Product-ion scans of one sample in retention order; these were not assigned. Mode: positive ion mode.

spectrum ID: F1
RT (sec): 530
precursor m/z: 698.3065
Product m/z;Abundance
553.255;1.00
554.263;0.29
119.089;0.26
419.192;0.18
268.886;0.15
168.042;0.13
355.278;0.12
184.886;0.12
54.975;0.12
128.952;0.11
282.280;0.11
158.963;0.11
250.042;0.11
371.932;0.10
198.235;0.10
417.266;0.10
553.362;0.10
243.941;0.10
226.951;0.10
308.957;0.10
552.211;0.10
500.548;0.09
520.639;0.09
415.263;0.09
464.105;0.09
155.179;0.09
284.975;0.09
337.283;0.09
80.949;0.08
428.503;0.08
166.117;0.08
337.111;0.08
167.043;0.08
177.103;0.08
299.873;0.08
372.715;0.08

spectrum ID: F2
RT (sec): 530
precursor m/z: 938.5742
Product m/z;Abundance
553.255;1.00
554.259;0.45
236.165;0.18
266.176;0.16
555.257;0.12
362.298;0.12
408.303;0.11
250.177;0.09
266.233;0.09
431.034;0.09
222.187;0.09
88.886;0.09
575.767;0.09
410.311;0.08
206.915;0.08
406.289;0.07
334.314;0.07
376.211;0.07
220.174;0.07
397.206;0.07
556.273;0.07
178.119;0.07
463.951;0.06
552.828;0.06
928.717;0.06
221.176;0.06
684.582;0.06
223.199;0.06
254.113;0.06
298.031;0.06
313.210;0.06
411.221;0.06
463.133;0.06
530.872;0.06
553.325;0.06
407.309;0.06

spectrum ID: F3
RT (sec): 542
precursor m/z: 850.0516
Product m/z;Abundance
184.074;1.00
807.991;0.17
373.080;0.13
86.099;0.13
233.019;0.13
98.070;0.10
545.681;0.10
371.135;0.10
511.755;0.10
523.110;0.10
748.109;0.10
176.146;0.10
321.125;0.10
341.153;0.09
667.593;0.09
135.001;0.09
337.096;0.09
359.773;0.08
496.908;0.08
518.727;0.08
669.582;0.08
109.099;0.08
187.075;0.08
311.295;0.08
441.409;0.08
185.075;0.07
693.018;0.07
614.859;0.07
791.583;0.07
212.091;0.07
419.975;0.07
692.098;0.07
729.200;0.07
788.528;0.07
406.330;0.07
575.524;0.07

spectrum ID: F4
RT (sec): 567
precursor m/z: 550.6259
Product m/z;Abundance
550.627;1.00
184.887;0.13
355.311;0.13
297.338;0.11
263.118;0.09
186.912;0.09
315.285;0.08
440.958;0.08
242.846;0.08
529.503;0.08
468.883;0.08
147.016;0.08
150.973;0.08
244.851;0.08
314.872;0.08
545.704;0.08
461.363;0.08
208.886;0.07
308.942;0.07
326.936;0.07
298.353;0.07
435.175;0.07
307.034;0.07
221.077;0.07
176.070;0.06
346.793;0.06
375.306;0.06
496.890;0.06
501.834;0.06
495.101;0.06
378.258;0.06
406.146;0.06
448.841;0.06
192.073;0.05
218.076;0.05
300.810;0.05

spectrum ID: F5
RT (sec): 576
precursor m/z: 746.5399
Product m/z;Abundance
177.091;1.00
133.063;0.26
746.533;0.21
184.096;0.18
371.175;0.18
184.072;0.17
343.779;0.16
261.097;0.15
346.779;0.14
105.071;0.14
133.091;0.14
472.653;0.14
64.986;0.14
295.036;0.13
179.105;0.13
418.872;0.13
337.272;0.13
577.887;0.13
178.091;0.13
429.191;0.13
707.984;0.13
134.060;0.12
179.079;0.12
234.076;0.12
589.432;0.12
441.271;0.12
465.858;0.12
177.163;0.12
380.729;0.12
743.311;0.12
89.059;0.11
133.984;0.11
320.819;0.11
221.113;0.11
339.301;0.11
371.231;0.11

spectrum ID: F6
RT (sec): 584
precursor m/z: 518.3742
Product m/z;Abundance
361.191;1.00
417.253;0.49
305.130;0.47
362.197;0.23
418.260;0.17
80.949;0.17
132.997;0.16
152.006;0.14
184.890;0.12
268.867;0.12
337.060;0.12
305.164;0.12
417.318;0.12
249.062;0.11
355.278;0.11
202.894;0.11
233.028;0.11
375.325;0.11
214.984;0.11
229.070;0.10
371.162;0.10
493.334;0.10
515.351;0.10
269.960;0.10
252.873;0.09
275.195;0.09
229.109;0.09
270.329;0.09
244.848;0.09
263.945;0.09
516.439;0.09
474.320;0.09
206.895;0.08
231.096;0.08
362.251;0.08
473.313;0.08

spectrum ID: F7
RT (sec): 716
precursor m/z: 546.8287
Product m/z;Abundance
216.922;1.00
158.961;0.61
226.954;0.61
315.123;0.55
270.977;0.54
233.013;0.53
213.018;0.52
403.251;0.50
165.010;0.49
250.901;0.47
204.037;0.47
318.133;0.47
150.929;0.46
317.885;0.46
219.099;0.45
160.033;0.42
342.038;0.42
315.197;0.41
326.093;0.41
298.337;0.40
156.912;0.39
405.125;0.39
410.130;0.38
248.207;0.37
208.890;0.37
280.000;0.37
206.895;0.36
288.939;0.36
307.990;0.35
135.001;0.35
147.011;0.35
80.951;0.34
298.996;0.34
363.186;0.33
158.022;0.32
481.280;0.32

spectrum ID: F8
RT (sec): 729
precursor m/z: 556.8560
Product m/z;Abundance
158.965;1.00
90.978;0.72
248.871;0.43
148.933;0.42
82.945;0.42
104.006;0.42
267.090;0.42
117.998;0.41
379.252;0.41
87.976;0.40
314.015;0.40
87.040;0.39
162.050;0.38
340.041;0.35
554.398;0.35
218.920;0.34
369.372;0.34
355.037;0.34
554.253;0.33
503.286;0.32
226.952;0.32
287.005;0.32
372.173;0.31
135.005;0.30
364.202;0.30
355.184;0.30
442.796;0.30
216.917;0.29
225.139;0.29
347.171;0.29
553.481;0.29
487.421;0.27
208.895;0.27
228.919;0.27
296.985;0.26
361.974;0.25

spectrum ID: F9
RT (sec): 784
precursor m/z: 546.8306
Product m/z;Abundance
216.922;1.00
135.005;0.92
198.868;0.58
170.966;0.54
80.947;0.51
246.038;0.48
241.868;0.48
202.939;0.45
226.946;0.45
176.064;0.42
90.979;0.41
232.010;0.41
375.141;0.41
543.622;0.41
342.870;0.40
167.072;0.39
210.888;0.39
322.820;0.39
371.155;0.39
147.013;0.39
208.889;0.39
256.891;0.39
110.990;0.38
158.017;0.38
158.961;0.38
283.072;0.38
369.185;0.38
191.025;0.37
295.899;0.37
217.020;0.36
251.122;0.36
243.078;0.36
276.968;0.36
208.063;0.35
242.849;0.35
111.074;0.34

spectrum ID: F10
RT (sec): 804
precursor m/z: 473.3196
Product m/z;Abundance
473.319;1.00
200.061;0.88
202.060;0.55
150.010;0.20
160.005;0.15
339.209;0.15
268.122;0.15
152.008;0.13
148.999;0.12
269.144;0.12
306.804;0.12
338.202;0.11
379.775;0.11
376.728;0.11
281.836;0.11
309.873;0.11
104.114;0.10
132.001;0.10
202.947;0.10
271.818;0.10
151.017;0.10
382.810;0.10
205.046;0.10
306.940;0.10
199.988;0.10
267.117;0.10
322.834;0.10
350.245;0.10
198.901;0.09
215.061;0.09
137.060;0.09
167.874;0.09
186.051;0.09
201.062;0.09
212.105;0.09
269.111;0.09

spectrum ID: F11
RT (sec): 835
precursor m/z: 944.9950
Product m/z;Abundance
945.000;1.00
122.060;0.39
943.489;0.37
660.768;0.36
282.253;0.35
546.344;0.35
120.901;0.34
709.801;0.33
140.064;0.30
136.007;0.30
857.628;0.28
643.836;0.28
429.260;0.26
168.041;0.26
222.913;0.25
766.390;0.24
771.820;0.24
844.007;0.24
772.063;0.24
755.248;0.23
631.053;0.22
628.758;0.22
738.829;0.21
928.497;0.21
837.908;0.21
714.475;0.20
733.737;0.20
725.661;0.20
883.493;0.20
781.798;0.19
873.765;0.19
922.039;0.19
602.656;0.18
926.258;0.18
781.882;0.18
798.590;0.18

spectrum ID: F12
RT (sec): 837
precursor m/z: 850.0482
Product m/z;Abundance
808.002;1.00
416.851;0.16
723.660;0.14
348.019;0.14
465.265;0.14
594.156;0.13
683.729;0.13
80.951;0.12
587.926;0.12
510.811;0.12
603.261;0.12
658.022;0.11
790.952;0.11
546.902;0.11
610.018;0.11
500.917;0.11
583.913;0.11
754.784;0.11
438.203;0.10
449.966;0.10
527.761;0.10
655.749;0.10
670.677;0.10
805.645;0.10
809.115;0.10
812.016;0.10
589.320;0.10
656.854;0.10
800.125;0.10
808.104;0.10
809.006;0.10
437.995;0.09
480.852;0.09
807.412;0.09
343.057;0.09
698.818;0.09

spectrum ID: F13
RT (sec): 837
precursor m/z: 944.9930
Product m/z;Abundance
176.069;1.00
135.001;0.98
525.804;0.94
665.816;0.92
731.794;0.90
691.883;0.86
580.848;0.78
904.307;0.78
816.776;0.75
408.163;0.73
945.003;0.73
337.100;0.71
835.948;0.71
221.870;0.70
669.633;0.70
807.237;0.70
576.869;0.68
789.661;0.67
122.053;0.65
362.213;0.63
729.806;0.62
767.860;0.62
858.047;0.60
774.789;0.59
749.577;0.57
608.757;0.56
268.156;0.54
508.778;0.54
681.734;0.54
456.937;0.52
709.632;0.52
864.792;0.52
635.906;0.51
811.682;0.51
692.730;0.49
699.879;0.49

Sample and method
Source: Homo sapiens
Acquired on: maXis
Material: mouth rinse
Method: C18 reversed-phase, positive ESI, maXis qTOF
Project: Cross Sectional CF Sputum Samples
Accession: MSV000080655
